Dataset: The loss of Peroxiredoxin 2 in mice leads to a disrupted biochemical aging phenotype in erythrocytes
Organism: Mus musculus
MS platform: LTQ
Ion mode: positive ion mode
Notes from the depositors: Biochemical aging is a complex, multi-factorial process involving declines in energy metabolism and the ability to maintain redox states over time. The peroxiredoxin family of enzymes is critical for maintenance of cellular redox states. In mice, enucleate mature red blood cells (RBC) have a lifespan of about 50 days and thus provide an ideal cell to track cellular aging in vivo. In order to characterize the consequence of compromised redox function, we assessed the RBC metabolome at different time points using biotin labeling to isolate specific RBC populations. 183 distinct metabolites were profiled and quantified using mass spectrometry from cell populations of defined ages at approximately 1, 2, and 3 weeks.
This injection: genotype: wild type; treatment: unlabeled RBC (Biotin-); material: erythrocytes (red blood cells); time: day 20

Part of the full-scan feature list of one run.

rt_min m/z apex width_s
0.53 146.2 4.3e5 6
0.53 151.0 1.2e5 4
0.53 105.0 1.1e5 4
0.53 119.0 6.9e4 4
0.54 137.0 6.3e4 4
0.56 133.1 8.1e4 4
0.57 147.1 2.7e5 2
0.61 378.7 1.0e5 4
0.61 446.8 9.1e4 4
0.62 598.6 8.4e4 4
0.63 614.6 1.2e5 3
0.63 682.5 8.5e4 4
0.63 766.5 7.5e4 3
0.63 168.3 6.6e4 5
0.64 107.0 8.6e5 4
0.64 190.8 7.1e5 3
0.64 123.0 5.0e5 4
0.64 258.8 3.4e5 4
0.64 168.9 3.2e5 4
0.64 326.7 3.2e5 4
0.64 242.9 2.8e5 4
0.64 342.7 2.5e5 5
0.64 274.9 2.2e5 3
0.64 310.8 2.2e5 4
0.64 478.7 2.1e5 4
0.64 410.7 1.9e5 4
0.64 206.9 1.7e5 3
0.64 462.7 1.6e5 4
0.64 562.5 1.5e5 4
0.64 546.6 1.5e5 4
0.64 494.6 1.5e5 4
0.64 630.5 1.4e5 4
0.64 530.7 1.2e5 4
0.64 698.5 1.1e5 3
0.64 646.5 1.1e5 3
0.64 358.7 1.1e5 4
0.64 714.5 1.0e5 3
0.64 426.7 1.0e5 4
0.64 782.4 8.2e4 3
0.64 294.9 7.4e4 5
0.64 666.5 7.3e4 4
0.64 578.5 7.2e4 3
0.64 189.2 1.7e6 2
0.64 152.9 2.0e5 4
0.64 227.0 1.9e5 4
0.64 159.0 1.9e5 5
0.64 510.6 8.2e4 3
0.64 125.0 8.1e4 4
0.64 834.4 6.4e4 3
0.65 175.0 5.6e5 3
0.65 236.1 1.2e5 1
0.66 104.1 3.5e6 1
0.66 198.2 1.2e5 1
0.66 399.1 8.1e4 1
0.66 147.1 1.1e6 2
0.66 134.1 2.1e5 2
0.66 185.1 7.7e4 2
0.66 133.1 6.8e4 2
0.67 99.2 6.6e4 3
0.67 126.1 6.4e4 2
0.67 210.1 3.0e5 3
0.67 226.1 2.3e5 3
0.67 397.0 8.6e4 3
0.67 184.1 6.8e4 2
0.68 285.9 9.8e5 3
0.68 162.1 9.1e5 2
0.68 148.1 2.4e5 3
0.68 258.1 1.8e5 2
0.68 285.0 1.7e5 3
0.68 260.9 7.7e4 4
0.68 201.3 7.6e4 3
0.69 170.1 4.5e5 3
0.69 205.1 3.8e5 3
0.69 357.0 3.1e5 2
0.69 202.0 1.9e5 3
0.69 339.1 1.5e5 2
0.69 152.1 1.4e5 3
0.69 356.0 9.7e4 4
0.69 193.1 9.2e4 2
0.69 374.9 9.1e4 3
0.69 188.0 7.3e4 2
0.69 204.2 7.0e4 3
0.69 374.0 6.7e4 2
0.69 118.1 1.0e6 2
0.69 176.1 1.8e5 2
0.70 356.3 7.4e4 2
0.72 146.1 4.4e5 2
0.74 132.1 3.7e5 2
0.76 116.1 3.8e5 2
0.79 230.1 1.2e6 3
0.79 457.1 2.4e5 4
0.80 459.1 1.6e5 3
0.89 278.1 6.7e4 2
0.90 160.1 1.4e6 2
1.02 118.1 1.3e5 3
1.05 204.1 4.5e6 2
1.10 170.0 8.5e6 2
1.10 348.1 7.5e5 2
1.12 304.0 1.6e5 2
1.13 153.1 2.6e7 2
